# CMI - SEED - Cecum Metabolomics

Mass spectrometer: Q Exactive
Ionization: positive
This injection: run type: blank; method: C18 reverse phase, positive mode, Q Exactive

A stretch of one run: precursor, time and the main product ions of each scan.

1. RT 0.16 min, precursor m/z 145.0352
m/z	84.9597	97.0075	121.9658	122.0192
rel. int.	101	69	102	999

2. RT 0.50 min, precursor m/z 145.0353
m/z	84.9597	97.0076	121.9661	122.0192
rel. int.	140	58	123	999

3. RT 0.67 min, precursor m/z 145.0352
m/z	84.9597	97.0079	121.9658	122.0192
rel. int.	123	66	144	999

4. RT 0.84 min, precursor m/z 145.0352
m/z	84.9597	97.0076	121.9660	122.0192
rel. int.	130	94	120	999

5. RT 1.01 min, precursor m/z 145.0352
m/z	84.9598	97.0076	121.9659	122.0192
rel. int.	129	72	139	999

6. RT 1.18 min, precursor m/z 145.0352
m/z	84.9597	97.0076	102.9703	104.0086	121.9661	122.0192
rel. int.	137	67	38	44	164	999

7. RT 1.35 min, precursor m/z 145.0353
m/z	84.9599	97.0079	121.9663	122.0192
rel. int.	140	54	122	999

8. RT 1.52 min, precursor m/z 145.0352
m/z	84.9598	97.0078	121.9661	122.0192
rel. int.	128	73	140	999

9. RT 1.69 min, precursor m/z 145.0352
m/z	84.9597	97.0077	121.9660	122.0192
rel. int.	104	74	126	999

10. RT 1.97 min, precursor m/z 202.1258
m/z	95.0158	118.0317	136.0424	137.0424	196.9788	202.1255
rel. int.	179	159	999	42	77	133

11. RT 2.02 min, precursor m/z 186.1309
m/z	61.0109	62.9901	75.0263	77.0055	79.0212	81.0004	93.0367	95.0159	96.9951	107.0522	121.0680	145.1043	163.1149	164.1174
rel. int.	386	111	266	148	600	85	641	423	73	140	63	273	999	65

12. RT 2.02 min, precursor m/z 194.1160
m/z	58.0656	107.0491	135.0439	136.0475	171.0137	177.0533	194.1167
rel. int.	142	18	408	16	60	12	999

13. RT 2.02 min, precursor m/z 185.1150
m/z	61.0108	62.9900	75.0263	77.0054	79.0211	81.0003	84.9597	93.0366	95.0158	107.0524	145.1043	162.0075	163.1147	185.1149
rel. int.	104	29	77	40	168	25	63	151	134	41	69	13	329	999

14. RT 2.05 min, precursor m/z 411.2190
m/z	60.0117	88.9404	224.1736	393.2065	411.2174
rel. int.	64	52	64	303	999

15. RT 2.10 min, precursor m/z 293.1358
m/z	55.0545	93.0697	95.0493	95.0859	99.0438	109.0648	123.0809	159.1164	168.1020	178.1006	212.7576	275.1989	293.1360
rel. int.	66	71	81	85	114	61	70	62	75	90	64	81	999

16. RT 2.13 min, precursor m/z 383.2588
m/z	64.9778	73.0036	125.0213	383.2583
rel. int.	42	39	44	999

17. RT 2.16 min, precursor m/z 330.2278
m/z	153.0035	155.0187	171.0139	221.1027	223.1178	239.1127	307.2113
rel. int.	178	149	999	90	80	417	282

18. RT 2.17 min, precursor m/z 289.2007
m/z	90.9768	153.0033	155.0191	171.0139	172.0140	183.1747	221.1031	223.1182	239.1132
rel. int.	49	170	177	999	53	32	34	40	145

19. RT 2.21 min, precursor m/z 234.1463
m/z	81.0701	83.0856	84.0363	95.0494	95.9318	113.9164	121.1008	123.0799	135.0802	151.9772	175.1126	181.2029	211.9423	234.1457
rel. int.	49	51	44	109	50	44	84	60	60	49	79	51	47	999

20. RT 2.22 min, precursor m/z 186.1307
m/z	61.0108	62.9900	75.0263	77.0055	79.0211	81.0004	93.0366	95.0159	96.9951	107.0522	145.1042	163.1148	164.1172	181.1252
rel. int.	248	71	172	88	494	74	536	310	51	120	236	999	65	46

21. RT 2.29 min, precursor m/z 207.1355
m/z	81.0701	84.9595	95.0494	95.0854	109.1011	115.9640	121.1011	133.1013	133.9743	156.9906	165.9907	184.0014	189.1642	207.1360
rel. int.	36	43	35	40	36	999	35	55	365	36	47	142	52	555

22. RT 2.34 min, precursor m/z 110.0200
m/z	72.9373	77.9989	87.0041	88.0042	96.0093	97.0094
rel. int.	42	117	999	72	87	31

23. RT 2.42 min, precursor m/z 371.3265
m/z	57.0704	71.0857	73.0471	91.0575	95.0160	95.0854	136.0427	268.2631	269.2658	285.0094	355.0708
rel. int.	31	53	135	433	54	38	97	999	46	203	51

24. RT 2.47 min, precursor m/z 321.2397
m/z	281.0510	283.0304	299.0611	303.2288	321.2395
rel. int.	32	41	289	26	999

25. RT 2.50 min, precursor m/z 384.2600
m/z	52.9069	92.0523	95.0159	112.1219	136.0422	202.0204	282.7599	365.2469	366.2513	384.2597
rel. int.	30	41	51	32	172	31	35	256	185	999

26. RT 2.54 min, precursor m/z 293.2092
m/z	67.0545	69.0703	71.0857	81.0700	85.0287	93.0698	95.0492	95.0853	99.0440	109.0647	109.1014	235.1694	276.0964	293.2091
rel. int.	77	36	37	95	39	35	91	137	78	58	71	65	34	999

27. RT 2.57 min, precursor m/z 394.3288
m/z	108.9180	195.0582	235.0276	304.2590	358.2405	394.3290
rel. int.	7	8	7	11	8	999

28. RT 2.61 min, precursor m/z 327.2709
m/z	69.0702	77.0055	95.0159	97.1011	113.0263	327.2716
rel. int.	30	182	999	34	35	281

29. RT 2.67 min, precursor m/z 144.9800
m/z	62.9294	103.9555	121.9661	144.9821
rel. int.	189	126	999	36

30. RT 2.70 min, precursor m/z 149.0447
m/z	65.0391	105.0334	121.0285	124.9682	138.0387
rel. int.	104	760	999	83	73
